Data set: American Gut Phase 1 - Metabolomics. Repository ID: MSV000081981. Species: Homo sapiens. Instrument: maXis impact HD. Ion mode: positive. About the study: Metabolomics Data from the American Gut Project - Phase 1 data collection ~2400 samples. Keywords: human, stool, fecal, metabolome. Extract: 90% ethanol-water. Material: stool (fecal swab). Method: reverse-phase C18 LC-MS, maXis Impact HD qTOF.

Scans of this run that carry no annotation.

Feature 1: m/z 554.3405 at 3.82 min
50-100%: [89.0598 133.0855 177.1139]
10-50%: [80.0558 102.0679 134.0881 144.0786 146.0947 155.1002 199.1257 210.1191 221.1389 243.1497 548.3383]
0-10%: [87.0432 124.0801 188.1019 232.1324 254.1465 265.1644 287.1743 547.0125]

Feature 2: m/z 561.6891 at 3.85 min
50-100%: [89.0597 133.0857]
10-50%: [87.0449 102.0674 124.0813 144.0759 146.0950 155.0970 177.1124 199.1268 221.1393 265.1667]
0-10%: [80.0542 90.0632 117.0887 175.1008 188.1049 243.1490 271.1825 479.2400 526.3078 558.3500]

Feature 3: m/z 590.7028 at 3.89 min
50-100%: [89.0595 133.0851 177.1114]
10-50%: [80.0534 87.0459 124.0822 155.1019 168.1073 188.1044 199.1212 221.1394 243.1540 265.1652]
0-10%: [90.0617 102.0541 131.0691 164.1034 166.0912 254.1323 381.9003 585.3705 587.3302]

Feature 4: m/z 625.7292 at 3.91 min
50-100%: [622.0293 623.0295]
10-50%: [89.0607 133.0860 540.0062]
0-10%: [177.1104 212.9150 245.9368 246.9223 247.9372 287.9454 289.9451 290.9299 311.9489 331.9537 393.9683 413.9806 455.9884 475.9917 541.0096 558.0191 624.0328]

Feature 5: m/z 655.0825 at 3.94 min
50-100%: [133.0863]
10-50%: [89.0588 102.0675 124.0802 131.0739 144.0782 166.0912 177.1111 199.1299 221.1381 649.3954 650.0780 650.4093 651.0532 651.7305 653.0360 655.0900]
0-10%: [168.1081 252.1714 320.8717 644.0646 649.7367]

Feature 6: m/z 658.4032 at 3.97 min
50-100%: [89.0594 133.0856 177.1135 199.1254]
10-50%: [80.0590 87.0426 103.0375 124.0787 131.0695 164.1051 166.0938 210.1161 221.1410 243.1503 265.1736 296.2007 300.2016 642.3779 651.3979 655.2731 655.4204 656.7390]

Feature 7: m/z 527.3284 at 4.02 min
50-100%: [89.0592 133.0852]
10-50%: [87.0426 91.0564 120.0505 124.0795 131.0702 147.0974 155.0952 166.0878 177.1134 188.1042 199.1231 221.1390 232.1270 248.8011 265.1683 309.1845 362.9720 475.3001 481.2640 491.3393]

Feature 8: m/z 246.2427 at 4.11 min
50-100%: [246.2453]
10-50%: [115.0548]
0-10%: [103.0255 124.0859 139.0539 143.0867 146.0966 168.1015 171.1148 177.1005 180.9690 185.1689 187.1211 199.9116 202.2116 226.2561 229.1491 230.0818]

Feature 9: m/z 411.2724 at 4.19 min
50-100%: [411.2726]
10-50%: [409.2599]
0-10%: [93.0693 119.0852 141.0692 149.0551 168.1048 198.1644 243.1563 273.1497 324.2395 349.0631 351.2169 355.2429 359.0327 362.8202 373.2800 377.0146 377.2939 379.0088 392.2870 392.8540]

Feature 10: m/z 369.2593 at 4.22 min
50-100%: [369.2589]
10-50%: [167.0524 367.1359 367.2051]
0-10%: [83.0861 108.0867 145.1004 161.1300 171.0371 189.1353 235.0468 239.1781 242.0774 244.9159 297.9901 329.9441 331.9575 351.2258 354.1515 359.2142 359.2457 367.2998]

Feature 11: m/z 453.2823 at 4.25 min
50-100%: [453.2859]
10-50%: [233.1750 351.0779 401.3036 451.2697]
0-10%: [113.0416 134.1068 147.1219 171.1254 217.0641 223.1335 227.1295 232.1740 260.1289 273.1494 287.1768 295.0865 322.1777 355.0235 369.2940 417.3510 451.2430]

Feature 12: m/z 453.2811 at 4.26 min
50-100%: [453.2813]
10-50%: [393.2591 451.2682]
0-10%: [99.9754 127.0788 133.0835 145.0990 184.1280 205.1645 227.1428 267.1209 313.1632 321.2540 329.2062 339.2620 359.2486 363.9601 383.2953 410.1764 415.3215 432.3161 451.3080]

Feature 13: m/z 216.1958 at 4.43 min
50-100%: [174.1872 216.1935]
10-50%: [87.0437 198.1978 202.0703]
0-10%: [113.0922 143.0019 169.9930 207.0144]

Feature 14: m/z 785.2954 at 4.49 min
50-100%: [660.2090 785.2905]
10-50%: [133.0862 304.1186 328.0843 330.0978 349.1974 463.1006 464.1094 661.2054 783.2705]
0-10%: [90.0651 142.0872 147.0623 166.1393 263.1497 395.3340 527.2343 710.6719 727.4788 781.9617 783.4880]

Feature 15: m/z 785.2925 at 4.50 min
50-100%: [330.0973 660.2058]
10-50%: [173.0787 237.1866 271.1139 304.1155 305.1154 312.0815 328.0843 331.1034 435.0746 463.1011 525.2324 661.2075 662.2197 742.4182 769.4464 785.2849]
0-10%: [137.0581 166.0928 272.0724 689.4438]

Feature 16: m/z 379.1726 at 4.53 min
50-100%: [379.1710]
10-50%: [319.1494]
0-10%: [81.0720 122.1071 132.0871 150.0998 161.1463 173.1119 177.1258 221.1575 229.0960 239.1598 255.2396 291.0298 301.1742 305.2234 321.1664 327.1051 334.1183 335.0034 338.2338 360.9237]

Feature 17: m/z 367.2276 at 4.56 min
50-100%: [367.2250]
10-50%: [99.0819 101.0971 121.0646 131.0901 133.0640 135.0825 145.1023 159.0786 171.0788 173.0973 183.1179 199.1537 211.1101 233.1500 239.1451 321.2180 322.2289 349.2206 349.2694 354.1969 365.1715]

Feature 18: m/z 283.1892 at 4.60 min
50-100%: [283.1871]
10-50%: [156.1165]
0-10%: [106.0404 131.9953 133.0850 134.1064 158.1447 163.1126 187.0251 188.1291 190.9628 199.0465 209.1285 227.1342 239.1514 270.1349]

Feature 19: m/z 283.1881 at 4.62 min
50-100%: [283.1910]
10-50%: [119.0877 208.1096 215.0864]
0-10%: [83.0841 85.0652 90.9462 98.9726 111.0772 121.1021 133.0843 134.9944 165.0883 165.1625 193.1610 199.0453 220.1055 225.1606 231.0676 263.1207 274.1574 281.1281]

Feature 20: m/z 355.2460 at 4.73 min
50-100%: [355.2453]
10-50%: [81.0690 107.0899 337.1832 353.2337]
0-10%: [85.0399 133.1037 160.1192 175.1520 189.0246 199.0405 241.1823 251.1979 254.0576 260.2029 267.1023 272.9160 289.2118 295.1123 301.1422 301.2512 338.2009]

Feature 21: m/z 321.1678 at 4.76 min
50-100%: [321.1656]
10-50%: [122.1041 133.0856 247.1362 257.1003 261.1501 287.1841 315.0986]
0-10%: [77.0035 117.0711 119.0780 171.0436 175.1503 183.1370 187.1444 237.1777 239.1678 302.1860 310.2092 319.1724]

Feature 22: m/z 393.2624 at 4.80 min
50-100%: [393.2634]
0-10%: [96.0432 113.0996 118.0466 126.0338 134.1067 147.1150 193.0491 197.1098 210.2201 227.2028 253.1143 319.1026 333.2428 335.1451 343.0525 355.2636 373.2775 374.2177 390.2581 391.1748 391.2469]

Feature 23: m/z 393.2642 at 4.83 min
50-100%: [393.2605]
10-50%: [309.2563 327.2733 337.2570 355.2669 373.2788 374.2773]
0-10%: [95.0828 131.0826 147.1187 151.1075 159.1204 163.1504 185.1336 213.1609 215.1770 310.2577 328.2773 330.1446 356.2633 391.2428 391.2803]

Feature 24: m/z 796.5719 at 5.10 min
50-100%: [371.2593 406.2948 411.2503]
10-50%: [325.2510 372.2612 389.2675 390.2679 391.2848 407.2978 412.2568]
0-10%: [326.2598 353.2492 355.2644 373.2689 374.2764 408.3051 413.2570]

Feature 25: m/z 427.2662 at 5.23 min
50-100%: [285.2422]
10-50%: [254.2460 286.2476 408.2507]
0-10%: [155.0066 216.0642 365.2062 409.2589 427.2642]

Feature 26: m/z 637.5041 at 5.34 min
50-100%: [227.2010 357.2787]
10-50%: [209.1917 245.2110 358.2823 375.2904]
0-10%: [191.1785 228.2046 321.2571 339.2714 359.2869 613.3423]

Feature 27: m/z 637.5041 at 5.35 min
50-100%: [227.2002 357.2793]
10-50%: [191.1810 209.1911 245.2102 358.2840 375.2905]
0-10%: [135.1164 149.1325 175.1491 215.1801 228.2056 339.2711 355.2633 373.2754 376.2899 595.3323 613.3467]

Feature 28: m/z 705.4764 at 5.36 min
50-100%: [357.2792]
10-50%: [355.2627 358.2832 373.2746]
0-10%: [221.1549 247.1688 337.2527 339.2707 356.2660 374.2815 375.2887]

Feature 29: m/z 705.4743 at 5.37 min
50-100%: [357.2795]
10-50%: [337.2506 355.2621 356.2654 358.2824 373.2735 374.2774]
0-10%: [189.1655 195.1399 215.1803 339.2696 375.2873]

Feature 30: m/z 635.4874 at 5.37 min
50-100%: [227.2005 357.2800]
10-50%: [191.1795 209.1919 245.2130 337.2521 355.2643 358.2831 373.2767]
0-10%: [133.0890 135.1159 199.1496 210.1987 227.1679 228.2039 235.1723 257.1941 317.2132 339.1901 339.2741 375.2852 557.2857]

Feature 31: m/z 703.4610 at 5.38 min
50-100%: [355.2641 357.2790 373.2732]
10-50%: [337.2534 356.2678 358.2816 374.2783]
0-10%: [145.1022 147.1176 161.1322 173.1296 207.1364 211.1465 213.1628 215.1827 221.1508 243.2162 247.1706 261.1847 285.2257 338.2567 339.2718]

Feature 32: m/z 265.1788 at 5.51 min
50-100%: [265.1798]
0-10%: [87.0422 105.0715 123.0763 127.0334 161.1316 221.0810 231.1794 259.8991]

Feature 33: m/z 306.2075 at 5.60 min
50-100%: [244.1702 306.2090]
10-50%: [229.1478 245.1737]
0-10%: [173.0820 189.1288 230.1477]

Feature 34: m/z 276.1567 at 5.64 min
50-100%: [276.1606]
10-50%: [260.1279]
0-10%: [121.1035 149.0250 151.0736 153.1291 161.0982 163.0542 163.1151 177.0060 179.1062 186.0920 203.1291 215.0817 217.1009 220.0925 221.1017 228.1069 234.0992 246.1108 257.1937 261.1346]

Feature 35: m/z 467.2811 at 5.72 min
50-100%: [313.2733 325.2718]
10-50%: [155.0093 190.0726 216.0684 294.2788 314.2770 326.2775 448.2851]
0-10%: [95.0862 111.0774 123.1148 173.0251 229.0487 297.2839 401.1674 405.2352 407.2930 419.1748 449.2775 465.2743]

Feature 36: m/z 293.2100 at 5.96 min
50-100%: [293.2068]
10-50%: [250.1616]
0-10%: [87.0327 93.0670 102.0906 153.1245 158.9924 171.1435 188.1438 209.1211 213.0285 221.1210 228.0154 239.1236 261.1318 268.2681 269.1458 291.1932]

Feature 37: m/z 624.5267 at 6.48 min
50-100%: [323.2564]
10-50%: [324.2600 622.0301]

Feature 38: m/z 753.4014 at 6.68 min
50-100%: [753.4052]
10-50%: [133.0868 513.3195 571.3673 573.3441 633.3664 693.3749 694.3881 750.4152 751.4223 751.5170]
0-10%: [89.0583 177.1189 453.2947 453.3214 454.2953 455.2897 485.2821 511.3444 631.3760 691.4075 692.3980]

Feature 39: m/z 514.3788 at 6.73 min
50-100%: [89.0590 133.0867]
10-50%: [85.1025 99.1185 177.1122 188.1036 199.1272 221.1397 232.1313 243.1518 271.2632 315.2920 320.7536 333.1856 414.7662 417.2359 417.7386 505.8684 506.3711 508.3401 508.8499 514.3835]

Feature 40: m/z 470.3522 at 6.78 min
50-100%: [89.0596 133.0852]
10-50%: [99.1183 102.0694 144.0776 177.1113 188.1027 199.1243 210.1188 221.1373 227.2355 265.1672 271.2643 276.1591 362.2242 362.7250 370.7357 373.2134 461.8431 462.3326 464.3210 464.8159]

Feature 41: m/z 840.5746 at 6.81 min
50-100%: [840.5741]
10-50%: [836.6246]
0-10%: [89.0583 133.0868 147.1177 177.1149 227.1837 247.2044 539.3395 540.3425 599.3622 657.4059 659.3793 719.3984 777.4390 779.4168 780.4222 837.4586 837.6218 838.4636 838.5558 838.6473]

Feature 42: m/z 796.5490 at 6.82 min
50-100%: [796.5465]
0-10%: [89.0590 133.0877 792.5923 793.5052 793.5983 794.5328]

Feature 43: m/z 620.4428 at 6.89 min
50-100%: [620.4429]
0-10%: [204.9743 243.9367 245.9395 246.9206 247.9342 255.2326 267.9441 274.9329 287.9479 289.9448 290.9253 331.9597 351.9636 393.9742 413.9792 455.9845 475.9946 477.9929 540.0046 558.0183 618.4479]

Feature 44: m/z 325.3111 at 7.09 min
50-100%: [81.0678 83.0843 87.0427 109.1007 123.1155 135.1180 289.2899 325.3147]
10-50%: [95.0848 101.0614 119.0827 121.1000 124.1186 137.1335 149.1374 163.1416 186.2232 193.1990 198.1954 235.1414 290.2843 307.2600]

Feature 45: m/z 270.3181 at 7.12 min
50-100%: [270.3143]
0-10%: [110.1014 127.1504 171.0769 184.0011 212.1266 215.1339]

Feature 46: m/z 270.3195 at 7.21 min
50-100%: [270.3173]
0-10%: [85.1014 135.1153 149.0903 151.1382 156.8636 210.2203 230.2400 232.8837]

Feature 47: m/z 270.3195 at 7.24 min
50-100%: [79.0526 145.1000 211.8846 252.2285]

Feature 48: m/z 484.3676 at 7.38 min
50-100%: [85.0996 89.0584 133.0873 177.1143 283.2649 373.2107 475.8556 478.3313 481.3091 481.8112]
10-50%: [144.0756 188.1053 199.1237 221.1409 232.1268 362.2276 362.7276 373.7220 463.2536 476.3577 478.8306 482.3070]

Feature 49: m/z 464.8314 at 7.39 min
50-100%: [89.0589 177.1114]
10-50%: [85.0994 98.9843 102.0682 133.0880 144.0755 166.0888 168.1053 188.1040 210.1175 221.1427 315.2296 333.1911 351.2008 351.7005 377.2237 415.2625 429.3450 456.3229 456.8246 457.3263]

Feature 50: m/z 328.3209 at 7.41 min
50-100%: [326.3776 328.3249]
10-50%: [77.9390 91.0532 93.0722 95.0892 107.0852 111.1085 169.1207 186.2235 215.1815 256.1526 297.6792 311.2902 313.2965 315.1916]
0-10%: [89.0615 97.1030 98.9746 135.1151 310.3115 312.3031]

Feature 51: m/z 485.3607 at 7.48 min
50-100%: [485.3569]
10-50%: [177.1162]
0-10%: [81.0291 88.0477 141.1187 149.0945 157.0904 163.1475 222.1406 264.1617 265.1919 304.2570 313.2726 328.2552 336.3316 337.3040 357.2645 358.2483 371.2338 428.3417 460.2447 476.7171]

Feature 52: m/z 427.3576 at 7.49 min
50-100%: [165.0914 425.2865 427.3517]
0-10%: [83.0848 109.1015 150.1052 163.1116 189.0947 205.1173 322.3083 412.3315]

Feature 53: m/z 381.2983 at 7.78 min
50-100%: [381.2950]
10-50%: [195.1184]
0-10%: [97.1017 98.9825 113.0567 123.1179 133.0840 137.1316 161.0938 183.1172 199.1054 207.1790 241.1249 279.1760 287.2732 299.8123 305.2923 323.2143 337.1075 338.3491 363.3246 379.2766]

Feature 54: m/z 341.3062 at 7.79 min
50-100%: [341.3021]
10-50%: [291.3247]
0-10%: [75.0468 85.1021 93.0689 109.1047 123.1184 140.0211 167.1734 186.0917 196.0878 196.1201 219.2095 238.1325 247.2499 250.0190 281.1072 286.2946 322.2191 323.2253 324.3279 339.2730]

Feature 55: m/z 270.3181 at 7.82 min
50-100%: [270.3141]
0-10%: [125.0931 207.2077 210.0063 251.1945]

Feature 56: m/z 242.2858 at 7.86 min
50-100%: [242.2841]
0-10%: [95.0866 198.9055 208.8848]

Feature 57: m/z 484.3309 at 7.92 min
50-100%: [311.2982]
10-50%: [79.0519 89.0570 117.0884 135.1171 188.0809 223.2019 249.2637 267.2692 312.2848 333.1823 392.2032 426.5004 456.3029 463.3557 474.9271 480.8870 482.3633 482.4027]
0-10%: [135.0999 247.2495 468.3506]

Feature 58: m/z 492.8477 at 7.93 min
50-100%: [311.2965]
10-50%: [89.0578 109.1050 124.0817 133.0895 177.1130 312.2975 484.3276]
0-10%: [81.0748 91.0538 117.0900 232.9864 254.1375 267.2663 297.2809 309.3448 311.1656 331.2111 334.1857 347.2303 453.3459 485.3686]

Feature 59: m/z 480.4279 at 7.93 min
50-100%: [463.4000]
10-50%: [89.0590 133.0827 239.1514 311.2961 480.4273]
0-10%: [95.0844 107.0711 124.1229 173.1592 185.1322 189.1580 213.2303 220.1831 233.1746 269.2892 293.1903 312.2899 390.2251 464.4003 465.3974 466.2915]

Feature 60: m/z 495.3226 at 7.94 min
50-100%: [311.2961 495.3246]
10-50%: [312.2958]
0-10%: [87.0436 89.0588 100.1205 111.1168 123.1172 133.0851 166.0883 199.1204 221.1252 264.2662 272.2227 282.2773 283.2786 296.2483 351.2202 484.3403 484.8383 489.8688 493.3421]
